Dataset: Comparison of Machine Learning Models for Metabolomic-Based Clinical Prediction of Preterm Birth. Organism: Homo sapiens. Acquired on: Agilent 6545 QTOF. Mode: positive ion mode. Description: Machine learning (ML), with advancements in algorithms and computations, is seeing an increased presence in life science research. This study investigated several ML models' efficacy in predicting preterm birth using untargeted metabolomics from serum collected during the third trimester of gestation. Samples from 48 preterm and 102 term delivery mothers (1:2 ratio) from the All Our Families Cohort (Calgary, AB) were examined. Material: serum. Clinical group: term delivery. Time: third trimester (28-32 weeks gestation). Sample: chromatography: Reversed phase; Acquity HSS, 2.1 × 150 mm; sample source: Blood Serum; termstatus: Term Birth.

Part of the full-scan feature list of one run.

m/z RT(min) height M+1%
199.094 5.72 5.8e2 -
123.057 5.72 4.6e2 -
139.112 5.72 4.3e2 -
207.158 5.73 1.9e3 -
224.185 5.73 5.2e2 -
494.300 5.73 4.9e2 -
192.066 5.73 3.8e2 -
291.114 5.73 6.1e2 -
280.164 5.74 5.4e2 -
261.109 5.74 5.3e2 -
267.156 5.74 6.0e2 -
209.153 5.74 5.3e2 -
176.071 5.74 5.1e2 -
463.249 5.75 4.7e2 -
397.145 5.76 9.3e2 -
253.140 5.77 2.5e3 -
224.126 5.77 8.3e2 -
244.263 5.77 3.9e2 -
355.125 5.77 1.4e3 -
245.174 5.77 6.8e2 -
309.226 5.77 4.8e2 -
313.124 5.77 4.4e2 -
155.047 5.77 4.2e2 -
369.151 5.77 3.9e2 -
98.984 5.78 1.4e3 -
301.117 5.78 4.9e2 -
109.101 5.78 4.8e2 -
251.088 5.78 1.2e3 -
160.957 5.78 4.7e2 -
217.081 5.78 4.7e2 -
246.094 5.79 9.2e2 -
273.167 5.79 5.6e2 -
537.322 5.79 1.7e3 25
343.135 5.79 7.6e2 -
174.090 5.79 5.0e2 -
238.141 5.80 1.8e3 -
257.098 5.80 1.3e3 -
301.161 5.80 1.2e3 -
309.129 5.80 9.0e2 -
359.007 5.80 4.7e2 -
153.090 5.80 3.8e2 -
313.161 5.81 4.0e2 -
242.247 5.81 3.8e2 -
249.109 5.82 2.6e3 18
327.176 5.82 5.4e2 -
507.276 5.82 3.8e2 -
200.128 5.82 1.2e3 -
259.094 5.82 4.1e2 -
274.140 5.82 4.0e2 -
207.099 5.83 2.7e3 -
206.115 5.83 7.1e2 -
311.109 5.83 4.1e2 -
287.146 5.83 1.7e3 -
269.098 5.84 2.1e3 -
86.517 5.84 6.8e2 -
462.023 5.84 4.3e2 -
223.048 5.84 4.1e2 -
140.068 5.84 4.0e2 -
311.145 5.84 1.7e3 -
71.085 5.84 1.3e3 -
237.109 5.84 1.2e3 -
191.127 5.84 1.2e3 -
281.097 5.84 1.1e3 -
434.158 5.84 1.1e3 -
360.056 5.84 7.7e2 -
343.066 5.84 7.1e2 -
229.076 5.84 7.1e2 -
218.087 5.84 6.6e2 -
291.119 5.84 6.6e2 -
156.051 5.84 5.1e2 -
403.228 5.84 4.9e2 -
297.061 5.84 4.8e2 -
291.050 5.84 4.8e2 -
321.122 5.84 4.6e2 -
337.092 5.84 4.4e2 -
482.189 5.85 2.7e3 18
188.000 5.85 1.4e3 -
161.064 5.85 1.1e3 -
247.086 5.85 1.0e3 -
295.114 5.85 1.0e3 -
405.205 5.85 6.9e2 -
155.038 5.85 6.8e2 -
297.169 5.85 4.6e2 -
235.092 5.85 1.8e3 -
136.055 5.85 1.4e3 -
156.068 5.85 1.1e3 -
212.098 5.85 8.7e2 -
202.112 5.85 8.6e2 -
290.043 5.85 8.5e2 -
377.046 5.85 7.5e2 -
203.104 5.85 6.5e2 -
425.211 5.85 4.4e2 -
324.135 5.85 4.2e2 -
112.990 5.86 7.3e2 -
194.088 5.87 6.6e2 -
342.262 5.87 5.7e2 -
375.234 5.87 1.3e3 23
203.065 5.87 1.1e3 -
253.104 5.87 5.5e2 -
351.134 5.87 4.8e2 -
141.091 5.88 4.5e2 -
581.349 5.88 1.1e3 28
241.140 5.88 6.6e2 -
119.541 5.88 3.8e2 -
241.104 5.89 1.4e3 -
283.151 5.89 1.3e3 -
329.192 5.89 1.2e3 -
367.134 5.89 4.9e2 -
265.103 5.89 6.2e2 -
244.263 5.89 5.2e2 -
259.151 5.90 1.7e3 -
211.094 5.90 9.0e2 -
105.051 5.90 7.0e2 -
299.144 5.92 1.0e3 -
222.116 5.92 4.2e2 -
224.162 5.92 4.4e2 -
355.125 5.93 1.4e3 -
279.155 5.93 1.1e3 -
301.117 5.93 4.9e2 -
420.263 5.93 4.4e2 -
229.140 5.94 2.2e3 12
222.146 5.94 6.1e2 -
285.166 5.94 1.9e3 -
625.375 5.94 8.3e2 -
105.033 5.94 6.6e2 -
149.059 5.95 1.6e3 -
148.076 5.95 6.9e2 -
104.008 5.95 3.9e2 -
152.016 5.96 6.3e2 -
169.086 5.97 4.3e2 -
289.140 5.97 3.9e2 -
419.260 5.97 2.2e3 -
327.176 5.97 6.7e2 -
309.165 5.97 3.8e2 -
195.099 5.98 2.4e3 -
139.112 5.98 7.1e2 -
326.193 5.99 4.3e2 -
333.143 5.99 2.6e3 18
343.171 5.99 5.4e2 -
262.141 5.99 4.6e2 -
243.156 6.00 1.8e3 -
144.138 6.00 6.7e2 -
126.549 6.00 4.4e2 -
209.078 6.01 6.5e2 -
177.006 6.01 5.1e2 -
217.081 6.01 5.0e2 -
283.114 6.02 6.7e2 -
295.151 6.03 1.6e3 -
244.226 6.03 3.9e2 -
149.023 6.04 1.1e3 -
463.286 6.04 2.7e3 -
346.194 6.04 4.3e2 -
217.046 6.04 3.9e2 -
271.150 6.05 1.7e3 -
181.122 6.05 6.7e2 -
244.263 6.05 5.3e2 -
263.088 6.05 6.3e2 -
224.126 6.05 4.1e2 -
104.008 6.06 4.3e2 -
259.093 6.06 5.4e2 -
177.148 6.07 3.7e2 -
235.130 6.08 1.6e3 -
111.080 6.08 1.2e3 -
261.109 6.08 7.6e2 -
352.172 6.08 5.7e2 -
167.106 6.08 5.5e2 -
464.289 6.08 5.3e2 -
327.140 6.08 3.9e2 -
313.161 6.08 9.7e2 -
291.118 6.09 1.4e3 -
247.153 6.09 7.9e2 -
368.208 6.09 5.1e2 -
341.156 6.09 4.5e2 -
387.198 6.09 4.5e2 -
296.183 6.09 4.3e2 -
205.083 6.09 4.1e2 -
223.093 6.09 8.9e2 -
285.100 6.09 5.5e2 -
143.054 6.10 8.5e2 -
257.135 6.10 5.7e2 -
317.192 6.10 5.0e2 -
251.125 6.10 1.3e3 -
163.567 6.10 1.0e3 -
236.127 6.10 5.8e2 -
337.124 6.11 1.0e3 -
315.156 6.11 4.7e2 -
253.104 6.11 4.5e2 -
289.141 6.11 4.3e2 -
235.094 6.11 4.1e2 -
106.004 6.11 3.9e2 -
194.115 6.13 5.0e2 -
192.100 6.13 6.8e2 -
263.124 6.14 6.8e2 -
231.059 6.14 4.4e2 -
507.312 6.14 2.3e3 24
255.119 6.14 1.4e3 -
178.087 6.14 1.1e3 -
287.182 6.15 1.1e3 -
141.554 6.15 6.5e2 -
277.104 6.15 5.6e2 -
390.221 6.15 4.2e2 -
164.107 6.15 7.7e2 -
339.177 6.15 5.2e2 -
185.116 6.16 5.6e2 -
295.115 6.16 5.4e2 -
301.161 6.16 6.1e2 -
171.101 6.17 4.1e2 -
285.094 6.17 1.9e3 -
551.339 6.19 2.0e3 29
208.094 6.19 1.6e3 -
125.095 6.19 7.1e2 -
254.970 6.19 6.0e2 -
311.145 6.19 3.9e2 -
256.968 6.19 3.9e2 -
265.140 6.19 1.4e3 -
232.989 6.19 6.5e2 -
347.158 6.19 6.1e2 -
267.156 6.19 4.4e2 -
234.987 6.19 4.0e2 -
303.119 6.20 2.1e3 15
211.093 6.20 1.2e3 -
233.076 6.20 5.9e2 -
249.145 6.20 4.1e2 -
147.080 6.20 3.9e2 -
134.546 6.20 5.1e2 -
325.160 6.22 4.6e2 -
312.178 6.22 3.8e2 -
595.364 6.22 1.6e3 -
943.988 6.22 4.1e2 -
209.078 6.23 5.8e2 -
233.114 6.24 1.7e3 -
361.217 6.24 3.8e2 -
236.128 6.24 1.3e3 -
244.263 6.24 4.5e2 -
238.110 6.24 4.2e2 -
241.140 6.25 5.7e2 -
305.135 6.25 5.9e2 -
293.171 6.26 4.0e2 -
231.098 6.26 6.6e2 -
341.192 6.26 3.8e2 -
237.109 6.27 2.1e3 -
180.048 6.27 7.7e2 -
596.368 6.27 4.4e2 -
205.083 6.29 1.6e3 -
205.131 6.29 4.8e2 -
186.149 6.29 4.4e2 -
639.391 6.30 1.0e3 33
355.171 6.30 5.4e2 -
264.157 6.30 5.2e2 -
249.109 6.31 9.8e2 -
169.086 6.31 4.9e2 -
275.125 6.31 3.9e2 -
281.135 6.31 2.6e3 14
303.119 6.31 1.7e3 -
105.033 6.31 1.2e3 -
227.127 6.31 6.5e2 -
241.103 6.31 5.4e2 -
289.101 6.31 4.9e2 -
242.175 6.32 1.2e3 -
179.104 6.32 4.0e2 -
285.166 6.32 8.5e2 -
149.059 6.32 4.5e2 -
223.093 6.33 1.5e3 -
323.145 6.33 5.5e2 -
253.104 6.33 4.0e2 -
145.035 6.33 3.9e2 -
341.156 6.34 9.6e2 -
247.093 6.34 6.9e2 -
126.549 6.34 4.7e2 -
261.109 6.34 2.3e3 18
339.177 6.34 8.2e2 -
353.202 6.34 6.2e2 -
499.250 6.34 6.0e2 -
217.081 6.34 5.1e2 -
123.080 6.34 4.4e2 -
195.099 6.34 4.2e2 -
244.226 6.35 4.0e2 -
363.215 6.35 4.3e2 -
209.114 6.37 2.2e3 12
252.156 6.38 2.4e3 14
212.164 6.38 6.5e2 -
230.175 6.38 5.2e2 -
240.157 6.38 4.9e2 -
200.164 6.38 4.6e2 -
299.145 6.38 1.6e3 -
279.156 6.38 9.2e2 -
683.417 6.38 5.5e2 -
235.094 6.39 2.3e3 -
225.110 6.40 5.2e2 -
307.150 6.40 4.2e2 -
249.145 6.41 4.2e2 -
252.123 6.42 1.2e3 -
285.130 6.42 1.2e3 -
375.216 6.42 8.5e2 -
155.038 6.42 3.8e2 -
121.089 6.44 4.5e2 -
369.151 6.45 2.6e3 19
122.096 6.45 2.0e3 -
389.250 6.45 1.4e3 19
397.229 6.45 6.6e2 -
123.044 6.45 4.8e2 -
329.156 6.45 7.9e2 -
293.194 6.45 3.8e2 -
243.156 6.46 2.7e3 -
105.033 6.46 8.0e2 -
195.099 6.46 6.5e2 -
309.129 6.46 9.3e2 -
265.103 6.47 4.8e2 -
305.135 6.47 3.8e2 -
433.275 6.47 7.2e2 -
207.098 6.47 4.3e2 -
340.208 6.48 1.2e3 -
341.192 6.48 6.3e2 -
246.242 6.48 1.9e3 -
367.135 6.49 2.5e3 19
241.104 6.49 5.6e2 -
419.242 6.50 6.4e2 41
250.141 6.50 6.9e2 -
477.302 6.51 1.0e3 -
214.143 6.51 5.6e2 -
356.881 6.51 3.9e2 -
257.136 6.52 5.1e2 -
244.263 6.52 3.9e2 -
339.177 6.52 1.3e3 -
230.247 6.53 5.4e2 -
267.156 6.53 5.1e2 -
216.195 6.53 4.4e2 -
251.161 6.54 5.8e2 -
219.174 6.54 5.1e2 -
307.150 6.54 4.3e2 -
441.254 6.54 5.1e2 -
157.122 6.55 3.9e2 -
521.328 6.56 1.4e3 -
244.226 6.56 5.0e2 -
235.094 6.56 5.0e2 -
178.099 6.57 1.2e3 -
117.069 6.57 4.0e2 -
237.146 6.58 2.0e3 15
219.098 6.58 5.2e2 -
347.158 6.58 4.2e2 -
122.096 6.58 1.8e3 -
463.268 6.58 4.1e2 -
253.140 6.59 1.3e3 -
277.176 6.59 7.2e2 -
228.107 6.59 4.0e2 -
267.120 6.61 2.1e3 -
263.125 6.61 1.2e3 -
236.162 6.61 7.2e2 -
522.331 6.61 4.0e2 -
261.168 6.62 6.2e2 -
171.138 6.62 6.0e2 -
565.354 6.62 1.4e3 34
170.575 6.62 5.9e2 -
287.182 6.63 9.0e2 -
305.134 6.63 9.0e2 -
285.165 6.63 7.7e2 -
243.158 6.63 7.2e2 -
214.143 6.63 6.4e2 -
328.180 6.63 6.0e2 -
331.208 6.64 8.0e2 -
609.380 6.65 1.3e3 -
285.129 6.65 1.0e3 -
291.156 6.66 4.3e2 -
310.198 6.66 4.0e2 -
269.114 6.66 4.0e2 -
231.099 6.67 4.7e2 -
140.068 6.67 4.4e2 -
142.562 6.67 4.1e2 -
610.383 6.68 4.2e2 -
241.140 6.68 3.9e2 -
653.406 6.68 1.1e3 30
311.145 6.68 7.9e2 -
241.177 6.68 7.7e2 -
366.224 6.68 5.7e2 -
331.150 6.69 6.2e2 -
313.161 6.70 2.2e3 17
192.135 6.70 3.9e2 -
375.234 6.71 7.7e2 -
70.991 6.72 4.3e2 -
265.103 6.72 3.8e2 -
223.130 6.72 5.3e2 -
271.114 6.73 1.7e3 -
360.211 6.73 7.6e2 -
228.232 6.73 7.8e2 -
212.237 6.73 5.8e2 -
382.224 6.74 1.1e3 48
295.151 6.74 2.4e3 17
207.098 6.74 5.0e2 -
277.103 6.74 4.3e2 -
238.142 6.74 4.3e2 -
356.278 6.75 9.8e2 -
697.433 6.75 6.1e2 -
269.171 6.75 8.1e2 -
208.133 6.76 8.7e2 -
406.218 6.77 6.3e2 -
297.130 6.77 1.9e3 -
247.130 6.77 6.7e2 -
227.126 6.78 7.1e2 -
261.109 6.79 9.2e2 -
158.154 6.79 5.6e2 -
